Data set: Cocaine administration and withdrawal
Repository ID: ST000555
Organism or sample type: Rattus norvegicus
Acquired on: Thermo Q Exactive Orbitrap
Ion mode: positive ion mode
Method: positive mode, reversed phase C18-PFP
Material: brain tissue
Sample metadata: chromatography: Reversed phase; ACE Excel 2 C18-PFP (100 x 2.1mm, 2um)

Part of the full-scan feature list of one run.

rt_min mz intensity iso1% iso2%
0.50 146.2 9.0e5 - -
0.52 154.9 1.4e5 - -
0.54 136.9 8.6e5 - -
0.54 164.8 4.9e5 - -
0.54 138.1 2.7e5 - -
0.54 234.0 1.2e5 - -
0.54 150.9 4.2e6 16 18
0.54 138.9 4.6e5 6 -
0.54 119.2 2.2e5 - -
0.54 232.9 1.7e5 - -
0.54 149.0 1.4e5 - -
0.54 246.8 1.3e5 - -
0.55 166.9 5.3e5 - -
0.55 219.9 3.8e5 - -
0.55 166.1 1.9e5 - -
0.56 123.0 8.2e6 13 13
0.56 218.8 1.3e6 - -
0.56 105.1 1.2e6 13 -
0.56 103.3 5.2e5 - -
0.56 220.9 4.4e5 20 -
0.56 133.0 3.8e5 - -
0.56 178.9 2.7e5 - -
0.56 89.2 2.1e5 - -
0.56 121.1 1.4e5 - -
0.56 234.8 1.5e5 - -
0.57 147.2 3.8e6 8 -
0.60 185.1 2.4e5 - -
0.60 168.9 6.3e5 - -
0.60 207.0 2.8e5 - -
0.60 494.7 1.3e5 27 -
0.60 510.7 1.2e5 23 -
0.61 191.0 4.6e5 7 15
0.61 107.1 4.0e5 - -
0.61 258.9 2.0e5 - -
0.61 275.0 2.0e5 - -
0.61 342.8 1.7e5 - -
0.61 358.9 1.5e5 13 22
0.62 194.1 3.1e5 - -
0.62 178.2 1.4e5 - -
0.62 189.2 1.2e5 - -
0.62 213.1 4.0e5 - -
0.62 197.2 1.7e5 - -
0.62 296.8 1.2e5 - -
0.63 175.2 6.0e6 8 -
0.63 156.1 1.3e6 8 -
0.63 253.0 6.2e5 - -
0.63 128.1 2.1e5 - -
0.64 104.2 2.3e7 6 3
0.64 224.1 3.1e5 10 -
0.64 266.2 2.0e5 13 -
0.64 133.2 1.9e5 - -
0.64 151.1 1.7e5 - -
0.65 90.1 2.4e7 4 -
0.65 184.1 1.1e6 - -
0.65 179.0 4.2e5 - -
0.65 216.1 4.1e5 12 -
0.65 215.0 2.8e5 - -
0.65 134.2 2.3e5 - -
0.65 277.0 7.2e5 12 -
0.65 269.9 4.1e5 10 9
0.65 276.2 2.5e5 - -
0.66 162.2 4.2e6 10 -
0.66 258.2 3.3e6 9 -
0.66 120.1 2.5e6 - -
0.66 306.9 3.0e5 12 -
0.66 132.2 2.4e5 - -
0.66 294.9 1.2e5 - -
0.67 148.1 9.8e6 6 5
0.67 299.8 1.5e5 16 -
0.67 180.1 1.3e5 - -
0.67 291.2 1.3e5 24 -
0.67 198.2 8.0e5 8 3
0.67 334.7 6.1e5 8 -
0.67 207.8 2.4e5 - -
0.67 327.2 1.2e5 - -
0.68 121.2 6.0e5 10 -
0.68 169.1 4.7e5 - -
0.68 252.1 3.7e5 - -
0.68 327.7 2.5e5 12 -
0.69 166.1 1.3e6 7 8
0.69 169.2 5.6e5 - -
0.69 170.1 4.6e5 15 -
0.69 188.0 1.9e5 - -
0.69 349.9 1.8e5 17 9
0.69 248.1 1.6e5 20 -
0.69 367.8 1.5e5 18 -
0.69 357.0 1.2e5 28 -
0.69 285.9 1.5e6 8 -
0.69 278.9 8.6e5 8 11
0.69 118.2 6.7e5 13 -
0.69 205.2 2.4e5 20 -
0.69 465.7 2.3e5 10 7
0.69 472.7 1.6e5 16 16
0.69 383.7 1.4e5 12 11
0.70 285.0 1.8e5 - -
0.71 146.2 4.4e5 - -
0.71 99.1 3.6e5 - -
0.71 153.1 2.1e5 - -
0.71 282.2 1.9e5 - -
0.71 222.1 1.7e5 23 -
0.71 191.0 9.7e5 4 3
0.71 440.9 9.7e5 15 6
0.71 173.1 3.6e5 - -
0.71 360.0 2.6e5 - -
0.71 127.2 2.3e5 - -
0.71 310.1 2.0e5 20 9
0.71 175.1 1.4e5 - -
0.71 342.8 1.4e5 - -
0.72 93.1 9.6e6 4 1
0.72 111.0 1.2e6 4 -
0.72 104.2 1.0e6 7 -
0.72 684.8 8.8e5 29 9
0.72 782.7 7.9e5 27 8
0.72 185.0 7.0e5 - -
0.72 124.9 4.6e5 - -
0.72 514.9 3.4e5 12 7
0.72 324.9 2.5e5 13 -
0.72 701.8 1.4e5 25 -
0.73 110.3 7.6e5 - -
0.73 157.1 6.4e5 10 -
0.73 203.2 5.3e5 17 -
0.74 116.1 3.2e7 6 -
0.74 230.9 7.3e5 12 -
0.74 457.9 3.2e5 25 -
0.74 207.9 3.0e5 8 -
0.78 508.9 2.4e5 19 -
0.78 352.9 2.0e5 13 6
0.79 272.0 4.3e5 11 4
0.80 758.8 2.8e5 21 9
0.80 198.1 2.5e5 22 -
0.80 175.2 1.0e6 - -
0.80 602.8 3.6e5 22 6
0.81 486.8 3.3e5 20 -
0.82 522.0 5.9e5 20 7
0.82 504.7 4.5e5 19 5
0.83 176.2 7.8e5 9 -
0.85 255.0 2.0e6 13 2
0.87 150.1 1.1e6 13 30
0.87 135.1 2.7e5 - -
0.88 228.1 3.2e5 13 -
0.88 102.2 2.2e5 - -
0.89 666.1 1.3e5 - -
0.90 666.8 5.5e5 23 7
0.90 683.9 4.0e5 22 7
0.90 278.1 8.1e5 13 5
0.90 160.2 2.8e5 15 -
0.90 219.2 1.5e5 17 -
0.92 136.1 2.6e5 14 -
0.93 174.1 5.1e5 - -
0.94 207.0 1.4e5 23 -
0.95 118.1 3.4e7 6 1
0.95 784.0 7.1e5 25 11
0.96 234.8 1.5e6 11 2
0.96 209.8 4.8e5 8 -
0.96 146.1 6.4e5 10 -
0.96 244.1 3.1e5 11 -
1.01 130.1 7.4e5 11 -
1.01 217.2 2.8e5 12 -
1.02 113.1 5.2e5 - -
1.02 104.2 4.3e5 - -
1.02 846.0 3.8e5 - -
1.02 828.1 1.5e5 - -
1.03 189.1 2.5e5 13 -
1.03 245.1 1.4e5 18 24
1.03 324.0 1.8e5 15 -
1.04 828.8 7.9e5 33 10
1.04 847.0 1.4e5 - -
1.06 256.1 1.2e5 19 10
1.06 998.0 2.0e5 41 7
1.07 170.1 7.3e6 8 1
1.08 130.2 2.2e5 - -
1.08 91.2 1.7e5 - -
1.09 169.1 1.4e6 - -
1.09 336.9 5.2e5 16 22
1.09 185.0 2.2e5 - -
1.09 176.1 1.4e5 - -
1.09 504.5 3.1e5 - -
1.09 672.4 2.4e5 30 9
1.10 124.1 1.3e6 - -
1.10 153.1 2.2e7 6 4
1.10 304.7 2.3e5 - -
1.10 488.5 2.2e5 17 7
1.10 656.3 1.6e5 18 -
1.11 198.1 4.5e5 12 -
1.11 301.7 1.7e5 17 16
1.12 150.1 8.5e6 7 -
1.12 102.2 2.3e5 - -
1.12 297.6 3.2e5 22 -
1.12 316.9 1.6e5 21 11
1.13 149.0 1.8e6 - -
1.13 990.9 4.6e5 43 -
1.13 131.1 1.7e5 - -
1.14 280.1 3.9e6 12 6
1.14 137.1 2.0e6 7 -
1.14 166.0 8.8e5 - -
1.14 247.2 3.6e5 15 9
1.14 123.1 3.1e5 - -
1.14 230.1 1.8e5 18 -
1.14 114.2 6.9e5 11 -
1.21 282.2 1.3e5 - -
